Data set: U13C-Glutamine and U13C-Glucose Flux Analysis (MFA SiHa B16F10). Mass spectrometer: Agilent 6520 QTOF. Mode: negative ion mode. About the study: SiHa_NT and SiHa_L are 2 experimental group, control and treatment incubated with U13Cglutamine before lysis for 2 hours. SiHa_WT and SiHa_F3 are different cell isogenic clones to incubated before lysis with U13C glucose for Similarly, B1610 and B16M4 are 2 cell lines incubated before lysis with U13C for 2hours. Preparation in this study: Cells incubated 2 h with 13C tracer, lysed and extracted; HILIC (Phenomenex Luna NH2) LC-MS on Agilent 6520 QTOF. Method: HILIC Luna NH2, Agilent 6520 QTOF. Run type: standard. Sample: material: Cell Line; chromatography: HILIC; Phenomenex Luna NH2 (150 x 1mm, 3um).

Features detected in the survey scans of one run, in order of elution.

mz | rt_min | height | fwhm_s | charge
273.102 | 0.23 | 1.2e3 | 14 | -
319.143 | 0.28 | 1.0e3 | 19 | -
194.908 | 0.30 | 1.6e3 | 8 | -
212.076 | 0.30 | 1.0e3 | 15 | -
356.998 | 0.32 | 1.5e3 | 8 | -
334.147 | 0.35 | 2.1e3 | 11 | -
345.091 | 0.35 | 1.5e3 | 17 | -
261.058 | 0.38 | 1.8e3 | 20 | -
194.935 | 0.38 | 1.2e3 | 15 | -
287.097 | 0.38 | 9.3e2 | 6 | -
345.014 | 0.40 | 1.2e3 | 92 | -
304.066 | 0.40 | 1.1e3 | 18 | -
276.101 | 0.47 | 1.4e3 | 9 | -
205.054 | 0.47 | 9.6e2 | 13 | -
465.162 | 0.48 | 1.6e3 | 21 | -
353.141 | 0.55 | 1.4e3 | 6 | -
194.908 | 0.58 | 2.3e3 | 90 | -
465.147 | 0.58 | 1.6e3 | 8 | -
288.911 | 0.58 | 1.5e3 | 81 | -
233.927 | 0.58 | 1.2e3 | 11 | -
327.030 | 0.60 | 1.5e3 | 4 | -
214.916 | 0.62 | 9.4e2 | 15 | -
330.996 | 0.65 | 1.4e3 | 55 | 1
349.081 | 0.65 | 1.0e3 | 13 | -
234.922 | 0.65 | 1.0e3 | 12 | -
277.119 | 0.67 | 1.5e3 | 5 | -
353.137 | 0.68 | 1.5e3 | 15 | -
409.242 | 0.70 | 1.5e3 | 6 | -
277.122 | 0.70 | 1.5e3 | 11 | -
351.099 | 0.72 | 1.2e3 | 34 | -
273.099 | 0.73 | 9.4e2 | 14 | -
353.141 | 0.75 | 1.5e3 | 39 | -
339.035 | 0.78 | 1.4e3 | 37 | -
234.077 | 0.80 | 1.4e3 | 9 | -
880.015 | 0.80 | 1.2e3 | 9 | -
327.026 | 0.83 | 1.6e3 | 37 | -
233.925 | 0.83 | 1.4e3 | 47 | -
261.058 | 0.85 | 1.9e3 | 29 | -
345.091 | 0.85 | 1.6e3 | 12 | -
258.922 | 0.85 | 1.6e3 | 75 | -
210.931 | 0.85 | 1.4e3 | 12 | -
120.037 | 0.87 | 1.5e3 | 30 | -
349.078 | 0.87 | 1.3e3 | 51 | -
352.856 | 0.87 | 1.0e3 | 22 | -
263.107 | 0.88 | 1.6e3 | 9 | -
318.151 | 0.90 | 1.5e3 | 7 | -
248.046 | 0.90 | 1.4e3 | 21 | -
442.134 | 0.90 | 1.2e3 | 10 | -
233.923 | 0.90 | 1.1e3 | 12 | -
234.922 | 0.90 | 1.1e3 | 11 | -
465.163 | 0.92 | 2.1e3 | 22 | -
196.998 | 0.92 | 1.4e3 | 9 | -
288.072 | 0.92 | 1.3e3 | 11 | -
261.128 | 0.92 | 9.6e2 | 27 | -
369.243 | 0.93 | 1.0e3 | 27 | -
335.144 | 0.93 | 9.5e2 | 26 | -
277.119 | 0.95 | 1.6e3 | 15 | -
351.096 | 0.95 | 1.2e3 | 26 | -
287.096 | 0.95 | 1.0e3 | 17 | -
968.002 | 0.97 | 1.4e3 | 32 | -
304.063 | 0.97 | 1.3e3 | 29 | -
409.233 | 1.00 | 1.5e3 | 19 | -
143.108 | 1.00 | 1.1e3 | 39 | -
361.184 | 1.00 | 9.7e2 | 15 | -
250.071 | 1.00 | 9.4e2 | 30 | -
290.063 | 1.05 | 1.7e3 | 37 | -
474.842 | 1.05 | 1.2e3 | 90 | -
171.139 | 1.05 | 1.0e3 | 46 | -
194.937 | 1.07 | 1.2e3 | 46 | -
277.121 | 1.08 | 1.5e3 | 39 | -
235.181 | 1.10 | 1.2e3 | 45 | -
294.893 | 1.12 | 9.3e2 | 14 | -
442.135 | 1.13 | 9.6e2 | 12 | -
409.239 | 1.15 | 1.7e3 | 9 | -
248.045 | 1.15 | 1.4e3 | 25 | -
352.858 | 1.15 | 1.1e3 | 39 | -
348.151 | 1.17 | 9.3e2 | 17 | -
210.933 | 1.18 | 1.8e3 | 73 | -
635.209 | 1.18 | 9.5e2 | 78 | -
157.122 | 1.20 | 1.5e3 | 11 | -
234.924 | 1.20 | 1.2e3 | 24 | -
286.049 | 1.20 | 1.1e3 | 31 | -
195.037 | 1.20 | 1.1e3 | 5 | -
290.062 | 1.22 | 1.6e3 | 18 | -
442.142 | 1.23 | 9.9e2 | 11 | -
276.101 | 1.27 | 1.6e3 | 7 | -
207.200 | 1.28 | 9.6e2 | 58 | -
235.184 | 1.32 | 9.9e2 | 14 | -
286.104 | 1.33 | 1.8e3 | 59 | -
196.994 | 1.33 | 1.4e3 | 21 | -
212.079 | 1.33 | 1.2e3 | 29 | -
691.972 | 1.38 | 9.7e2 | 18 | -
157.123 | 1.40 | 1.4e3 | 33 | -
171.139 | 1.42 | 1.2e3 | 26 | -
212.076 | 1.42 | 1.0e3 | 11 | -
284.269 | 1.42 | 9.5e2 | 17 | -
194.058 | 1.45 | 1.2e3 | 93 | -
349.080 | 1.45 | 1.1e3 | 26 | -
273.098 | 1.45 | 1.0e3 | 39 | -
351.100 | 1.47 | 1.2e3 | 12 | -
